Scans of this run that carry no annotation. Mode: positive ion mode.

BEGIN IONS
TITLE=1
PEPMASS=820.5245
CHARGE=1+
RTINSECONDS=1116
86.095 49
162.954 59
587.496 19
599.504 11
638.467 26
697.987 17
761.449 175
762.454 111
763.456 38
764.413 9
765.484 33
776.373 25
794.928 14
802.591 16
803.568 14
804.598 12
807.292 12
820.526 999
END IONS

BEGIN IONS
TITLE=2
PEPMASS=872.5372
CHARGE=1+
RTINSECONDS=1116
439.249 42
613.484 41
745.471 174
804.551 999
805.555 523
806.556 144
807.552 57
808.584 111
872.537 277
END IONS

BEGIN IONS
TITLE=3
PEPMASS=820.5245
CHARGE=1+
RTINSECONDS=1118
86.094 58
162.955 173
251.237 16
455.190 53
466.158 18
557.084 16
737.476 12
761.453 225
762.224 12
762.452 85
763.458 51
764.465 10
765.479 16
803.551 14
820.525 999
END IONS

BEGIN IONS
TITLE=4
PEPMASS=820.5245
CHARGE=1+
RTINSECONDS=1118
57.053 41
60.051 105
67.053 124
85.100 106
86.096 999
95.086 189
97.063 53
123.116 77
124.999 47
146.983 49
162.955 268
179.915 83
184.069 75
186.219 96
198.975 60
420.227 52
END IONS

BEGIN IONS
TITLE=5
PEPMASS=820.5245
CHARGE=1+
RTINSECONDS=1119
72.076 47
86.096 505
87.099 126
123.091 45
131.067 51
162.955 999
164.954 154
165.165 48
165.956 51
221.074 73
599.505 53
600.504 46
637.461 77
761.451 51
762.453 160
END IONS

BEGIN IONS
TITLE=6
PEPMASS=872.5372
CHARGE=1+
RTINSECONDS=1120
60.043 64
86.095 326
111.116 40
120.963 110
146.980 999
184.073 44
220.037 63
239.233 41
275.965 115
439.220 65
465.237 42
502.328 74
504.334 181
524.312 79
592.223 79
599.502 70
601.513 74
621.484 483
622.486 381
623.095 49
623.496 46
625.517 181
722.507 101
745.476 242
746.478 225
749.503 102
804.550 313
805.554 358
808.586 50
END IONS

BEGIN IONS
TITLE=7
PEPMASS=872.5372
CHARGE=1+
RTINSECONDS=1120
71.073 121
81.069 53
82.073 128
83.084 86
86.096 344
93.068 79
95.086 215
97.100 56
109.102 42
113.095 94
121.099 76
124.998 95
137.095 93
137.131 63
146.981 999
151.111 46
151.146 90
153.125 118
158.081 45
165.162 45
175.086 58
177.161 53
181.025 119
202.158 78
203.179 79
263.235 48
465.239 41
466.239 137
502.330 56
600.505 140
601.514 122
621.486 56
622.497 50
END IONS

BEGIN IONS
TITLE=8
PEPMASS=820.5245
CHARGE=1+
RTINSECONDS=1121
58.064 37
67.053 46
71.071 38
86.095 49
162.954 21
163.113 34
637.464 18
761.451 279
762.457 321
763.455 48
763.479 49
764.448 16
820.524 999
END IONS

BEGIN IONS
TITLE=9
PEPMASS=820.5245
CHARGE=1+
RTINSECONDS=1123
81.069 58
86.097 718
95.085 63
129.067 42
162.956 999
164.953 114
175.111 86
184.076 45
348.971 43
577.527 81
599.502 71
600.507 57
761.452 257
762.449 57
END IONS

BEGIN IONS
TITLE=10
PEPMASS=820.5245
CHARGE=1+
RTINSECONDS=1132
71.085 157
72.080 47
86.097 394
87.044 51
89.060 183
96.087 77
97.067 45
121.100 42
133.088 65
162.955 999
163.958 42
164.952 94
184.074 54
524.298 45
761.457 77
765.480 69
END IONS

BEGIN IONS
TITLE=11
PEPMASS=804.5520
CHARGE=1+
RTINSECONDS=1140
81.069 12
86.097 79
146.982 51
599.504 7
603.539 8
621.490 91
622.491 38
623.503 7
745.483 151
746.486 78
747.489 13
749.508 13
804.558 999
END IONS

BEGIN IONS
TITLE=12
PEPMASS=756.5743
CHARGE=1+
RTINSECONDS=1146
184.073 999
276.267 51
558.524 61
575.501 117
576.535 87
577.535 67
738.585 58
739.589 53
END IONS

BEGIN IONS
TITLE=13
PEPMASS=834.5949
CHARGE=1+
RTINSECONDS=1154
86.097 126
146.981 174
184.075 131
281.102 17
365.195 37
465.234 49
532.371 15
576.510 41
616.955 10
629.556 18
651.534 126
652.529 49
674.000 57
675.442 26
677.466 42
680.410 17
693.453 25
707.469 46
716.465 37
766.545 88
767.535 26
768.149 13
772.436 53
775.533 256
776.528 84
777.540 31
786.406 18
788.582 22
789.595 22
802.413 10
827.997 27
834.601 999
END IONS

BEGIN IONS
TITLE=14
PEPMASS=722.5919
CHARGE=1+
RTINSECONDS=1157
56.050 239
56.057 97
81.070 11
102.056 96
114.054 40
140.069 21
158.082 63
159.000 11
176.094 61
194.102 80
245.227 44
322.309 25
323.313 29
337.269 12
364.288 121
365.291 28
366.300 45
366.323 21
367.310 17
368.315 45
442.359 23
456.335 65
458.350 89
459.363 42
460.364 100
461.368 27
561.498 20
603.536 30
604.544 25
704.570 28
722.597 999
END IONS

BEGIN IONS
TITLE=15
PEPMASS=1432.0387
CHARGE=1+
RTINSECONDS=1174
575.503 383
576.505 110
716.523 999
717.526 386
718.529 101
1432.038 827
END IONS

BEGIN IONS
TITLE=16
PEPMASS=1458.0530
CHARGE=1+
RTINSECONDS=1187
575.505 815
576.508 403
577.509 88
601.521 999
602.523 430
603.529 82
716.524 436
717.527 210
742.539 486
743.541 267
744.545 123
END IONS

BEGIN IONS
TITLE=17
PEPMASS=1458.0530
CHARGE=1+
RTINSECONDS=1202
69.070 146
306.280 80
575.502 304
601.483 66
601.521 244
716.477 26
716.524 331
717.529 381
718.556 42
742.538 561
743.492 68
743.539 270
744.542 56
764.517 167
781.560 26
1421.883 48
1458.052 999
END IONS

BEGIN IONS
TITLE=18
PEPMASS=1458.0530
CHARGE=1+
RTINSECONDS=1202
462.298 91
575.503 999
576.508 276
577.509 229
601.517 710
602.521 444
603.528 101
716.518 330
717.522 340
742.538 606
743.542 250
744.541 52
745.544 79
764.516 227
765.518 44
787.500 48
END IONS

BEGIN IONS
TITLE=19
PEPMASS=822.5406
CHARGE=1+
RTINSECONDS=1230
86.097 154
86.109 51
162.955 163
639.463 74
763.464 150
764.462 148
765.476 40
822.541 999
END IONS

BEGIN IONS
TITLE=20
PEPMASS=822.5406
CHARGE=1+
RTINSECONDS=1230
86.096 232
125.000 211
143.188 436
148.086 297
162.954 999
164.956 63
639.482 58
763.471 53
764.459 258
765.470 150
END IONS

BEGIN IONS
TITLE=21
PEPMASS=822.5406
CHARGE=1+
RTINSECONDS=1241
86.096 334
162.955 167
163.810 30
184.073 67
513.395 26
763.462 485
764.473 227
776.381 104
822.542 999
END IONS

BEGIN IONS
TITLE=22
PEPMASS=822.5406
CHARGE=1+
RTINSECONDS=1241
86.096 137
128.151 155
162.955 999
164.951 210
266.255 69
435.073 100
480.370 219
504.347 84
602.517 101
604.539 46
763.463 163
764.478 308
765.449 92
END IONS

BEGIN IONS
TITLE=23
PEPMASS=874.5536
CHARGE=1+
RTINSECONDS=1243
146.984 68
388.361 126
466.233 151
747.499 152
748.504 66
749.503 48
806.567 999
806.641 86
807.390 71
807.570 479
807.826 75
808.574 168
809.336 42
809.571 57
874.553 215
END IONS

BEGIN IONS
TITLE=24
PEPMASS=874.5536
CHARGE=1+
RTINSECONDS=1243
67.054 105
71.084 163
86.096 999
87.099 82
104.106 81
133.101 214
146.982 907
147.983 110
179.179 186
311.160 110
601.515 180
602.523 42
623.500 344
624.504 352
625.499 142
694.504 79
747.493 219
748.491 282
806.570 304
807.564 218
808.547 96
END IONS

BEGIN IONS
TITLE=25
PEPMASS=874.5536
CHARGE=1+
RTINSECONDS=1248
86.096 52
148.984 104
577.508 151
750.621 58
806.567 881
806.967 42
807.566 999
808.568 344
874.551 300
END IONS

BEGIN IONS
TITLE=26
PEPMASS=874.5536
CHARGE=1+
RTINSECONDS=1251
213.135 76
580.518 51
747.490 49
806.568 999
807.564 387
808.576 141
874.554 324
END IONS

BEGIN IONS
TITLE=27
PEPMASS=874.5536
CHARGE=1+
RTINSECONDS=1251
83.084 259
86.097 999
88.100 81
146.980 994
151.110 88
284.187 50
397.349 184
527.474 86
601.513 533
602.533 69
623.497 829
624.503 629
625.509 93
626.535 44
747.495 797
748.205 42
748.495 391
749.507 220
749.688 73
806.567 839
807.572 398
808.579 167
END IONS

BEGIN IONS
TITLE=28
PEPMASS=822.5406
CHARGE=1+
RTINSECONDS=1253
58.074 41
81.071 95
83.049 248
86.095 501
87.099 44
161.130 162
162.864 104
162.955 999
163.957 65
164.951 78
184.073 103
507.388 95
541.379 46
601.519 346
639.481 241
639.533 43
763.471 67
764.474 219
822.543 45
END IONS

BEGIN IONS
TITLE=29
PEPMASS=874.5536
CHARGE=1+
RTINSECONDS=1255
747.498 85
748.492 59
806.567 999
807.570 331
808.573 79
809.578 55
874.555 160
END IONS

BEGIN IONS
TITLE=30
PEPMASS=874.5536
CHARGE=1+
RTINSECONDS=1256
715.585 66
748.491 120
753.451 60
791.962 47
806.568 999
807.569 595
808.582 132
874.553 163
END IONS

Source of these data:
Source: Tolypocladium inflatum
Instrument: 6545 Q-TOF LC/MS
Preparation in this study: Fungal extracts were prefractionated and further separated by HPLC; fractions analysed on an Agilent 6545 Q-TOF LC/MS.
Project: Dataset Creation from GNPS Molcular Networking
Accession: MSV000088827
